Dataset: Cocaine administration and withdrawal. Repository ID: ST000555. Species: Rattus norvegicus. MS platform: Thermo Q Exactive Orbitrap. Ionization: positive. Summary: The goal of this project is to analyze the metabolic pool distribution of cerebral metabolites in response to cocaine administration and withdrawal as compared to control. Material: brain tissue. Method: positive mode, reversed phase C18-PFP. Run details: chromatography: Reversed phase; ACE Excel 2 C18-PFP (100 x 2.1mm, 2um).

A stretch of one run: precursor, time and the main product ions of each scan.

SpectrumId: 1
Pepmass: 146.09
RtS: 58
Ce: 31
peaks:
[60.10:13]
[85.25:4]
[86.15:22]
[87.08:84]
[88.05:2]
[99.15:4]
[100.12:1]
[104.10:69]
[105.17:2]
[111.05:2]
[127.05:11]
[128.14:100]
[129.06:40]
[146.21:2]
//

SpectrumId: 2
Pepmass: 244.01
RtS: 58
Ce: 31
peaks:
[112.13:100]
//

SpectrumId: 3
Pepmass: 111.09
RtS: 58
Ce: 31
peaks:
[67.10:22]
[68.35:9]
[69.05:54]
[82.33:29]
[83.18:78]
[84.13:86]
[94.15:100]
[95.09:13]
[111.31:45]
//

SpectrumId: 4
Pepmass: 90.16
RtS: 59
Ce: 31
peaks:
[61.93:23]
[62.65:4]
[72.11:100]
//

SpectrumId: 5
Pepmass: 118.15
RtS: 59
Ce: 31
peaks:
[72.12:100]
//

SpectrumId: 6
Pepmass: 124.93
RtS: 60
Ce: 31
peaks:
[68.12:9]
[69.16:13]
[79.14:5]
[80.23:6]
[81.20:39]
[82.17:22]
[83.16:13]
[95.26:6]
[96.05:15]
[97.13:53]
[106.10:33]
[107.14:100]
[108.09:12]
[125.15:12]
//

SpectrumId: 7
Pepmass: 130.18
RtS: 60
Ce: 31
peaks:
[84.10:100]
[85.16:1]
[112.02:40]
[130.10:2]
//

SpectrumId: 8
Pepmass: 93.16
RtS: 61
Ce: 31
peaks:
[57.22:8]
[75.18:100]
//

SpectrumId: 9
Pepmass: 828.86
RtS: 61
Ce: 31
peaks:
[289.23:31]
[325.33:74]
[342.76:65]
[405.37:97]
[486.91:90]
[604.69:49]
[646.50:100]
[648.78:60]
[666.77:58]
[746.98:89]
[748.89:100]
//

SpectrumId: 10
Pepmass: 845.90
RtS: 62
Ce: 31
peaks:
[324.77:33]
[486.55:45]
[522.21:31]
[554.99:18]
[623.54:55]
[648.07:21]
[655.10:17]
[666.51:45]
[683.17:25]
[796.58:20]
[810.62:47]
[816.19:48]
[828.04:25]
[828.87:100]
//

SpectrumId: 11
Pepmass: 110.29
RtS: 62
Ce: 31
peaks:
[53.93:3]
[55.16:3]
[66.88:19]
[68.18:12]
[82.19:21]
[83.05:29]
[84.00:1]
[90.86:1]
[93.12:100]
[95.28:5]
[110.07:3]
//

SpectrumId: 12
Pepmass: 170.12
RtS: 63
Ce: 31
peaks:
[124.10:100]
[151.16:1]
[153.04:24]
//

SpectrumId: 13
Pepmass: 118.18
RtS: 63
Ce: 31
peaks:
[72.10:100]
[100.12:1]
//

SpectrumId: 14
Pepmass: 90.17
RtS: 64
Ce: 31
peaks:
[57.27:1]
[58.10:1]
[59.28:2]
[61.33:19]
[62.16:40]
[72.06:100]
//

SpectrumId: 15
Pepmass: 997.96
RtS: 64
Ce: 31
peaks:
[288.55:2]
[289.19:2]
[324.42:11]
[325.04:69]
[450.70:2]
[485.88:13]
[486.69:100]
[504.61:3]
[612.61:1]
[648.02:9]
[648.89:39]
[666.63:9]
[810.83:10]
[828.93:3]
//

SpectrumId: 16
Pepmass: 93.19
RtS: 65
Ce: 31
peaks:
[57.19:12]
[75.02:100]
//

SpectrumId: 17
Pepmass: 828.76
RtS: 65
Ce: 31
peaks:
[324.98:34]
[486.48:16]
[504.50:21]
[531.07:51]
[649.06:35]
[659.05:31]
[737.74:8]
[764.05:23]
[810.61:100]
//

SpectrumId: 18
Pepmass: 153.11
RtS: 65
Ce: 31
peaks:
[107.08:34]
[136.05:100]
//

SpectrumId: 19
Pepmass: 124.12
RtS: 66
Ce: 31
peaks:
[69.17:1]
[79.16:1]
[80.15:1]
[81.14:1]
[95.10:1]
[97.17:5]
[106.08:5]
[107.24:2]
[124.10:100]
//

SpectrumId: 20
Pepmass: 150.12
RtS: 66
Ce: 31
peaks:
[104.15:31]
[133.02:100]
[134.06:1]
//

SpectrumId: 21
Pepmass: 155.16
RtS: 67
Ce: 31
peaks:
[56.15:1]
[102.15:1]
[107.11:9]
[108.11:28]
[109.10:31]
[136.22:7]
[137.07:92]
[138.07:100]
//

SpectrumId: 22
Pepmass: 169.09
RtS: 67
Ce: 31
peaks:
[107.22:2]
[123.19:4]
[124.16:6]
[126.17:6]
[141.07:100]
[142.07:5]
[151.05:22]
[152.09:25]
[153.10:3]
[169.18:2]
//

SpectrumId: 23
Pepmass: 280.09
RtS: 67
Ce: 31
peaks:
[262.11:100]
//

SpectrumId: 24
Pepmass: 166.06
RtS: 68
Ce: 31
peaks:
[131.08:2]
[149.06:100]
//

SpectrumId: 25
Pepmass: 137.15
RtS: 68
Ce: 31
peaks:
[65.20:5]
[72.98:6]
[74.93:2]
[81.10:5]
[90.09:3]
[94.14:2]
[95.34:4]
[99.27:5]
[100.18:5]
[108.09:7]
[119.07:65]
[120.05:1]
[137.16:100]
//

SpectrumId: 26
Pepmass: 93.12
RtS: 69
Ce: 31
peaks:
[57.12:11]
[75.05:100]
//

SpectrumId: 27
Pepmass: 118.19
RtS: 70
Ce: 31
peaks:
[72.10:100]
[100.07:1]
//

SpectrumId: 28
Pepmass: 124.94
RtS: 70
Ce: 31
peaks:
[68.06:16]
[69.16:21]
[79.21:8]
[80.43:8]
[81.20:21]
[82.14:21]
[83.15:10]
[95.12:4]
[96.44:24]
[97.19:66]
[106.13:20]
[107.10:100]
[108.10:4]
[125.20:14]
//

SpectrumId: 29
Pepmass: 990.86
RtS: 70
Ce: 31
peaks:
[648.95:20]
[661.57:50]
[810.85:89]
[873.58:68]
[960.41:100]
[962.45:30]
//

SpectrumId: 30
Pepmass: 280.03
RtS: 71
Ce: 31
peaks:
[204.76:1]
[234.22:1]
[262.14:100]
//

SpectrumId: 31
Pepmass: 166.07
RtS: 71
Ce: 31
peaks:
[120.09:1]
[130.99:2]
[148.94:100]
//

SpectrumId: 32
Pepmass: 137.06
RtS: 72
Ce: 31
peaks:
[81.15:32]
[89.40:4]
[90.18:7]
[91.01:8]
[93.08:9]
[95.12:31]
[100.03:14]
[101.17:7]
[108.53:6]
[109.22:22]
[110.16:4]
[117.93:5]
[119.13:48]
[137.10:100]
//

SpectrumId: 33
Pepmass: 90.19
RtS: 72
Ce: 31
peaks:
[57.91:4]
[60.15:1]
[60.86:6]
[61.94:48]
[72.10:100]
[89.93:1]
//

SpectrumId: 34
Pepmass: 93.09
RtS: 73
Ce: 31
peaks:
[57.22:9]
[75.07:100]
//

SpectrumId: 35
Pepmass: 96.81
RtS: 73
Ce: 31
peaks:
[53.22:2]
[55.19:34]
[67.10:12]
[69.08:100]
[79.11:46]
[97.13:5]
//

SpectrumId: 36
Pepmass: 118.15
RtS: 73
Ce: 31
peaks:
[72.12:100]
[100.07:1]
//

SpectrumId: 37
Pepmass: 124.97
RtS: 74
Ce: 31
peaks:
[57.15:3]
[68.19:12]
[69.15:13]
[79.21:5]
[81.13:22]
[82.18:17]
[83.12:13]
[96.10:10]
[97.16:31]
[98.13:3]
[106.16:15]
[107.08:100]
[108.23:4]
[125.12:8]
//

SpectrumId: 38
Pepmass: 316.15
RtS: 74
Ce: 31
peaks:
[91.08:2]
[119.10:3]
[137.09:100]
[154.04:99]
[280.17:2]
[298.15:11]
//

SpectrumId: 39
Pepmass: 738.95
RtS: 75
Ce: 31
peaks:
[324.75:25]
[356.10:21]
[424.71:70]
[447.31:22]
[517.21:100]
[555.45:92]
[559.88:32]
[573.24:57]
[591.37:51]
[612.11:20]
[647.81:52]
[682.99:37]
[703.13:87]
[720.07:54]
//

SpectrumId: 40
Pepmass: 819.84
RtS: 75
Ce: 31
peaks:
[409.94:19]
[487.01:33]
[489.63:29]
[514.39:19]
[571.15:17]
[596.08:57]
[596.94:20]
[647.20:39]
[728.73:50]
[736.21:44]
[737.99:52]
[739.46:100]
[750.20:36]
[770.67:24]
//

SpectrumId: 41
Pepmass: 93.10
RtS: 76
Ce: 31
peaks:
[57.09:13]
[75.05:100]
//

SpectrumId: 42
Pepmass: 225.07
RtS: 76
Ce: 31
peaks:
[178.08:1]
[208.08:100]
//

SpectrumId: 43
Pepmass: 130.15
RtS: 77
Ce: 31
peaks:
[84.06:100]
[85.05:1]
[102.13:2]
[130.14:1]
//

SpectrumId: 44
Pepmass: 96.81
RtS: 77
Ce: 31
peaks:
[55.14:10]
[67.08:5]
[69.11:100]
[79.13:95]
[97.11:26]
//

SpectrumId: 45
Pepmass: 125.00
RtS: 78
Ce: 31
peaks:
[68.15:1]
[69.18:3]
[81.21:2]
[82.23:2]
[96.13:2]
[97.06:5]
[107.07:100]
[108.18:1]
//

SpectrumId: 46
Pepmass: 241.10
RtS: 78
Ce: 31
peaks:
[84.12:23]
[98.17:4]
[126.18:3]
[128.12:30]
[144.13:16]
[158.20:2]
[168.14:6]
[196.10:100]
[197.11:10]
[213.15:6]
[222.15:2]
[223.10:3]
[224.03:2]
[241.22:5]
//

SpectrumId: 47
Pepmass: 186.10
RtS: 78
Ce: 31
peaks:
[139.16:1]
[140.15:24]
[168.24:8]
[169.08:100]
//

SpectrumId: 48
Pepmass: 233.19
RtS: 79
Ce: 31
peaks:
[86.15:11]
[104.10:100]
[105.14:1]
[129.99:1]
[170.16:8]
[187.04:5]
[197.16:4]
[215.31:11]
[216.12:87]
[217.19:2]
//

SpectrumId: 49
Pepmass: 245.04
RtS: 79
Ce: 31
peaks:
[113.06:100]
//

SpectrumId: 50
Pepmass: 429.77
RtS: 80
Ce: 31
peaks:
[139.94:10]
[162.20:10]
[186.14:37]
[284.31:10]
[297.57:12]
[317.55:13]
[341.16:100]
[353.08:18]
[357.53:10]
[369.96:9]
[411.12:25]
[412.19:22]
[413.10:40]
[421.29:9]
//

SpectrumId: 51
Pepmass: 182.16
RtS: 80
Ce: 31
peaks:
[136.11:17]
[163.12:2]
[165.08:100]
//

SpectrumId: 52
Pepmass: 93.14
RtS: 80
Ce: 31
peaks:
[57.12:12]
[75.07:100]
//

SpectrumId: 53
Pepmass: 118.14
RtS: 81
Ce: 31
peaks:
[58.13:2]
[72.12:18]
[76.10:3]
[100.07:100]
//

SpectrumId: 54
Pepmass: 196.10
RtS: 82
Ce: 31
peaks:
[150.09:2]
[163.96:3]
[178.03:100]
[179.10:7]
[196.05:29]
//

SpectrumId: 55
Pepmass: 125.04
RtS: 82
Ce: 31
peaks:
[57.32:4]
[68.13:7]
[69.15:26]
[79.00:5]
[81.11:20]
[82.15:13]
[83.06:12]
[96.06:12]
[97.17:32]
[98.11:3]
[106.03:15]
[107.08:100]
[108.08:7]
[125.02:19]
//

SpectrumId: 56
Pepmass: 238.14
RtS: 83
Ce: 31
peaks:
[178.20:5]
[192.14:8]
[194.08:26]
[195.19:2]
[202.08:3]
[220.10:100]
[221.10:9]
//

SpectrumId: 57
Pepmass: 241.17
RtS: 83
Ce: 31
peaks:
[84.08:20]
[98.22:3]
[126.17:3]
[128.13:27]
[144.11:15]
[158.16:2]
[168.11:3]
[196.10:100]
[197.17:10]
[213.25:6]
[220.06:2]
[222.11:10]
[223.07:3]
[241.20:5]
//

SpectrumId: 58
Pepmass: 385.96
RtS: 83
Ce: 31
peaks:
[134.08:7]
[137.09:2]
[232.20:2]
[250.03:100]
//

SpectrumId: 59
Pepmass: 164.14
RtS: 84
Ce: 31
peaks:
[89.13:18]
[107.05:83]
[117.28:10]
[118.03:24]
[132.00:100]
[133.40:10]
[134.07:50]
[135.06:10]
[136.36:11]
[137.22:30]
[145.30:23]
[146.17:24]
[147.13:14]
[164.15:26]
//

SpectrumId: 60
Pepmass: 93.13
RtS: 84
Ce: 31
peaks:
[57.09:11]
[75.04:100]
//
